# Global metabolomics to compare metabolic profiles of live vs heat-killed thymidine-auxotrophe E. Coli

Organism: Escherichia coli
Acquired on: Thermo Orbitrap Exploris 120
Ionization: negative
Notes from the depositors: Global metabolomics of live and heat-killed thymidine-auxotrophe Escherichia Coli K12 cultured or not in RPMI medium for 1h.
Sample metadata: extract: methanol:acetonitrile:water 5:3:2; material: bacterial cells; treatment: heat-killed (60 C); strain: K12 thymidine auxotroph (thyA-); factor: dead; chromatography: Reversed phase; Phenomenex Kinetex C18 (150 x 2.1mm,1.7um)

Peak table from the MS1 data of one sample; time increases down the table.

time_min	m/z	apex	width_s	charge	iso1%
1.31	114.934	8.8e4	4	-	-
1.32	112.986	2.0e5	1	-	-
1.32	89.024	1.5e5	5	-	-
1.32	116.972	1.1e5	1	-	-
1.33	158.893	9.3e4	4	-	-
1.33	156.895	1.3e5	4	-	-
1.33	80.002	1.1e5	21	-	-
1.33	147.019	8.6e4	12	-	-
1.33	112.986	1.9e5	1	-	-
1.34	75.009	1.4e5	17	-	-
1.34	116.972	1.2e5	6	-	-
1.34	98.025	1.0e5	4	-	-
1.35	68.014	1.4e5	12	-	-
1.35	83.025	2.9e5	2	-	-
1.35	112.986	1.9e5	2	-	-
1.35	271.940	5.5e4	51	-	-
1.35	109.041	5.4e4	2	-	-
1.37	134.895	3.3e5	2	-	-
1.37	103.040	1.9e5	4	-	-
1.38	127.001	3.5e5	2	-	-
1.38	83.025	2.7e5	1	-	-
1.39	98.025	9.6e4	5	-	-
1.39	134.895	5.8e5	4	-	-
1.39	141.017	5.5e5	9	-	-
1.40	158.893	8.6e4	1	-	-
1.40	103.040	1.9e5	2	-	-
1.41	94.981	1.0e5	27	-	-
1.41	127.001	3.3e5	2	-	-
1.42	114.934	7.6e4	2	-	-
1.42	158.893	7.5e4	1	-	-
1.42	194.906	2.1e5	6	-	-
1.42	159.894	1.4e5	18	-	-
1.42	121.030	7.4e4	1	-	-
1.42	238.870	7.2e4	54	-	-
1.43	117.929	1.7e5	6	-	-
1.43	89.024	1.4e5	2	-	-
1.43	87.009	9.1e4	24	-	-
1.44	158.893	8.1e4	3	-	-
1.44	177.968	4.3e5	2	-	-
1.45	121.030	7.2e4	2	-	-
1.45	112.986	2.1e5	6	-	-
1.45	103.040	2.0e5	2	-	-
1.46	141.017	5.3e5	2	-	-
1.46	127.001	3.6e5	2	-	-
1.46	194.906	2.1e5	4	-	-
1.46	112.986	2.1e5	2	-	-
1.47	93.021	1.5e5	25	-	-
1.48	134.895	3.7e5	2	-	-
1.48	126.965	5.5e5	2	-	-
1.48	117.929	1.7e5	3	-	-
1.48	156.895	1.2e5	7	-	-
1.48	158.893	8.1e4	1	-	-
1.49	188.972	1.4e5	7	-	-
1.49	98.025	7.7e4	2	-	-
1.50	89.024	1.5e5	6	-	-
1.51	103.040	1.8e5	1	-	-
1.51	194.906	2.2e5	5	-	-
1.52	127.001	3.5e5	2	-	-
1.52	112.999	1.1e5	25	-	-
1.52	158.893	7.5e4	7	-	-
1.52	240.871	1.1e5	55	-	-
1.53	103.040	1.9e5	2	-	-
1.53	121.030	8.7e4	5	-	-
1.53	112.986	2.0e5	2	-	-
1.53	237.871	6.7e4	54	-	-
1.55	134.895	4.6e5	2	-	-
1.55	207.942	8.9e4	43	-	-
1.55	114.934	8.2e4	11	-	-
1.56	141.017	5.6e5	4	-	-
1.56	127.001	3.8e5	2	-	-
1.56	143.916	1.3e5	1	-	-
1.57	134.895	3.3e5	2	-	-
1.57	141.017	5.8e5	3	-	-
1.57	103.040	1.9e5	3	-	-
1.58	127.001	3.8e5	4	-	-
1.58	117.929	1.7e5	2	-	-
1.58	98.025	9.1e4	8	-	-
1.58	68.014	1.3e5	10	-	-
1.58	75.009	1.1e5	8	-	-
1.58	112.999	1.0e5	5	-	-
1.59	89.024	1.4e5	4	-	-
1.61	112.986	2.5e5	5	-	-
1.61	121.030	7.9e4	4	-	-
1.62	103.040	2.0e5	1	-	-
1.63	141.017	5.7e5	2	-	-
1.63	134.895	3.9e5	2	-	-
1.63	158.893	7.2e4	2	-	-
1.63	156.895	1.1e5	6	-	-
1.64	121.030	8.4e4	2	-	-
1.64	165.837	6.6e4	5	-	-
1.65	141.017	5.8e5	1	-	-
1.65	202.987	3.9e5	56	-	-
1.65	158.893	6.0e4	4	-	-
1.66	187.098	1.6e5	1	-	-
1.67	103.040	4.4e5	1	-	-
1.67	221.958	3.7e5	53	-	-
1.68	202.987	4.6e5	8	-	-
1.68	127.001	3.9e5	3	-	-
1.68	83.025	2.8e5	6	-	-
1.68	134.047	7.6e4	1	-	-
